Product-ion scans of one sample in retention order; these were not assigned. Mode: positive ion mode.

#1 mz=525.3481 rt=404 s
(134.983;3) (137.183;3) (137.922;3) (233.079;4) (256.959;5) (266.094;3) (269.311;5) (283.808;3) (316.181;4) (338.120;3) (342.871;4) (360.863;3) (429.301;3) (482.953;3) (486.814;3) (498.491;5) (523.339;4) (525.352;100)

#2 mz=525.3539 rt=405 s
(81.029;2) (117.078;3) (133.095;3) (186.106;4) (204.007;2) (288.912;2) (329.216;2) (332.834;2) (337.107;3) (404.850;3) (466.231;2) (486.968;3) (487.004;3) (514.359;2) (515.363;3) (522.353;4) (522.973;3) (525.352;100)

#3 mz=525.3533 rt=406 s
(123.040;3) (133.088;3) (186.124;5) (190.042;3) (197.108;3) (214.049;5) (226.057;3) (233.173;3) (243.946;2) (256.917;3) (321.847;3) (337.089;3) (341.179;3) (397.867;3) (417.085;3) (509.404;4) (523.602;3) (525.353;100)

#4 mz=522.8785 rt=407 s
(81.033;70) (117.093;88) (162.016;27) (188.994;37) (210.119;33) (233.038;33) (242.283;33) (249.954;32) (272.181;55) (273.185;100) (288.917;43) (303.015;40) (320.955;28) (326.903;47) (327.207;75) (388.871;42) (483.372;45) (509.363;28)

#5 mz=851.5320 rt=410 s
(159.970;7) (198.079;7) (226.949;8) (227.964;8) (246.869;7) (299.971;7) (319.948;5) (337.097;7) (337.945;5) (412.947;5) (429.303;5) (460.264;6) (505.759;5) (543.965;6) (806.473;8) (807.998;21) (809.006;9) (851.534;100)

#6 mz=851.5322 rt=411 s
(163.000;4) (216.918;5) (220.922;4) (269.928;4) (422.789;4) (439.334;4) (510.877;5) (620.832;5) (646.286;4) (688.397;4) (747.489;7) (760.559;4) (805.522;6) (807.541;4) (808.010;17) (808.983;7) (847.582;4) (851.538;100)

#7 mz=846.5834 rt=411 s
(155.802;46) (164.932;51) (216.862;48) (299.093;41) (301.142;40) (306.943;43) (362.873;43) (371.874;48) (401.228;43) (414.874;56) (648.783;44) (680.906;48) (775.459;46) (781.792;41) (792.348;41) (805.533;73) (807.541;43) (807.996;100)

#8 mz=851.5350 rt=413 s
(87.044;3) (140.067;4) (175.983;4) (210.197;3) (226.943;4) (306.841;4) (337.100;4) (535.836;4) (536.325;5) (676.984;5) (705.440;5) (805.537;7) (806.532;10) (807.935;4) (808.000;13) (808.996;6) (848.549;4) (851.537;100)

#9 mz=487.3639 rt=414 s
(149.016;10) (173.083;7) (211.940;7) (216.923;17) (249.896;9) (297.175;7) (324.176;6) (337.113;8) (450.100;8) (485.114;23) (485.322;9) (487.363;100)

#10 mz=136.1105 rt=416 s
(120.077;5) (121.089;10) (136.112;100)

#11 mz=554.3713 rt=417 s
(81.034;5) (158.966;5) (175.112;6) (216.922;11) (254.902;6) (257.005;8) (276.876;7) (276.999;6) (282.893;8) (299.329;6) (337.104;7) (360.245;8) (455.366;5) (508.326;7) (551.624;11) (552.353;7) (552.550;6) (554.372;100)

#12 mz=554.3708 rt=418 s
(81.027;4) (186.123;9) (215.150;5) (226.950;14) (238.141;4) (264.925;9) (338.098;6) (347.879;5) (358.838;4) (380.789;4) (389.248;6) (407.017;6) (430.295;6) (496.201;4) (536.583;4) (548.954;5) (551.356;5) (554.370;100)

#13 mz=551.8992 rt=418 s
(117.072;42) (157.106;42) (161.018;50) (186.910;100) (219.063;54) (228.954;44) (265.178;70) (276.947;40) (311.714;52) (312.860;66) (313.192;42) (316.862;40) (341.812;84) (367.005;44) (371.239;40) (380.842;52) (511.033;50) (529.015;44)

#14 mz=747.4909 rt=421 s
(107.964;7) (128.953;9) (164.932;13) (186.953;7) (216.926;10) (226.946;27) (242.931;10) (328.852;7) (337.095;9) (414.214;8) (437.198;7) (466.320;9) (524.861;7) (560.477;7) (643.474;9) (675.421;7) (694.245;7) (747.486;100)

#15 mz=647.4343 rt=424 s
(244.869;4) (265.831;4) (337.043;4) (337.103;100) (338.116;7) (382.850;4) (526.849;5) (647.428;25)

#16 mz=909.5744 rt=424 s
(109.029;4) (158.963;4) (226.951;6) (264.937;3) (267.054;3) (337.105;4) (365.141;5) (365.873;3) (531.326;3) (653.420;3) (730.809;3) (863.593;5) (864.573;5) (875.122;3) (895.708;3) (905.618;9) (906.649;3) (909.575;100)

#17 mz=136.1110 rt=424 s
(79.056;8) (120.082;5) (121.096;11) (134.087;10) (136.112;100)

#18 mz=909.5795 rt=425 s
(129.036;4) (168.019;3) (186.911;3) (226.949;9) (346.969;4) (352.890;5) (408.801;7) (411.012;3) (494.825;3) (632.385;4) (644.852;3) (801.244;4) (805.522;3) (805.559;4) (863.582;16) (864.575;6) (906.628;3) (909.585;100)

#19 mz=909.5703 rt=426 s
(178.026;6) (226.949;24) (256.960;8) (274.829;5) (337.110;5) (353.268;6) (362.932;6) (370.798;5) (543.691;5) (582.756;6) (702.851;8) (748.702;5) (861.409;5) (863.566;22) (863.616;5) (864.572;6) (905.610;11) (909.577;100)

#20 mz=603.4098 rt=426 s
(164.922;5) (226.880;6) (226.953;5) (249.876;7) (250.131;6) (274.911;6) (306.046;7) (312.959;6) (342.865;7) (346.866;7) (358.884;6) (369.147;7) (396.883;6) (402.840;10) (557.022;9) (559.255;7) (578.954;8) (603.410;100)

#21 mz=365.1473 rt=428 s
(90.975;39) (141.053;28) (145.962;42) (148.924;52) (158.958;24) (159.934;28) (186.906;25) (209.071;28) (211.003;25) (277.914;24) (278.985;32) (317.212;27) (338.189;34) (346.889;37) (363.249;100)

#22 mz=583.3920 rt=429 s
(125.039;11) (132.980;5) (133.082;8) (157.103;9) (185.052;6) (186.913;17) (187.011;5) (200.951;5) (242.868;6) (246.874;14) (298.281;10) (311.932;7) (338.919;10) (447.896;10) (466.838;7) (515.936;7) (581.618;6) (583.398;100)

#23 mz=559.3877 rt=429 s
(90.973;6) (121.104;7) (186.916;5) (222.904;4) (239.105;6) (254.900;11) (267.268;4) (280.870;4) (304.264;6) (312.303;5) (339.110;4) (352.901;11) (354.894;4) (426.916;5) (492.853;7) (497.270;5) (534.979;5) (559.392;100)

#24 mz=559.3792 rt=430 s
(117.091;9) (186.914;12) (226.951;15) (244.868;8) (337.095;5) (362.933;6) (388.820;6) (402.274;10) (415.242;8) (422.855;8) (448.798;6) (476.787;7) (515.318;7) (520.250;9) (543.392;5) (559.381;100)

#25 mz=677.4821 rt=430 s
(128.943;7) (200.947;16) (222.866;8) (297.101;7) (300.900;8) (302.835;10) (337.104;22) (350.837;12) (365.137;100) (366.055;7) (366.143;21) (428.000;7) (430.919;7) (545.369;9) (573.359;10) (631.410;11) (635.032;7) (677.485;59)

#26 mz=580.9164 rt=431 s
(117.090;54) (138.104;66) (175.134;54) (186.915;83) (236.929;49) (255.202;56) (262.919;46) (267.150;51) (293.016;49) (297.954;49) (327.856;49) (331.230;46) (387.226;51) (560.944;100) (577.382;80) (578.382;46) (578.638;51) (579.357;46)

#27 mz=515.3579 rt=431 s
(186.902;5) (277.829;5) (290.876;5) (294.940;7) (337.097;5) (359.205;5) (372.270;7) (386.287;5) (466.296;8) (484.759;5) (513.393;5) (515.356;100)

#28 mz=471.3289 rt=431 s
(132.988;8) (142.026;6) (164.928;18) (184.886;7) (200.942;9) (210.894;7) (220.952;7) (233.085;6) (251.048;14) (255.051;7) (260.913;7) (307.113;35) (314.153;9) (363.167;6) (413.401;6) (468.500;9) (469.322;8) (471.330;100)

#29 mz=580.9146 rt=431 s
(140.077;76) (164.931;91) (175.132;98) (181.080;56) (181.945;58) (184.885;67) (185.061;78) (186.122;100) (228.902;53) (238.108;67) (255.226;53) (329.188;58) (417.968;49) (441.922;73) (445.006;71) (503.329;60) (539.048;76) (578.683;49)

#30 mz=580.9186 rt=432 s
(81.032;43) (85.100;38) (133.087;65) (165.009;36) (176.128;48) (186.122;46) (186.946;36) (200.957;35) (215.143;100) (232.097;62) (236.905;44) (273.186;62) (300.165;51) (313.199;44) (338.109;43) (432.974;43) (579.351;40) (580.913;38)

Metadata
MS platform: maXis
Run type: blank
Title: Danone fermentation study
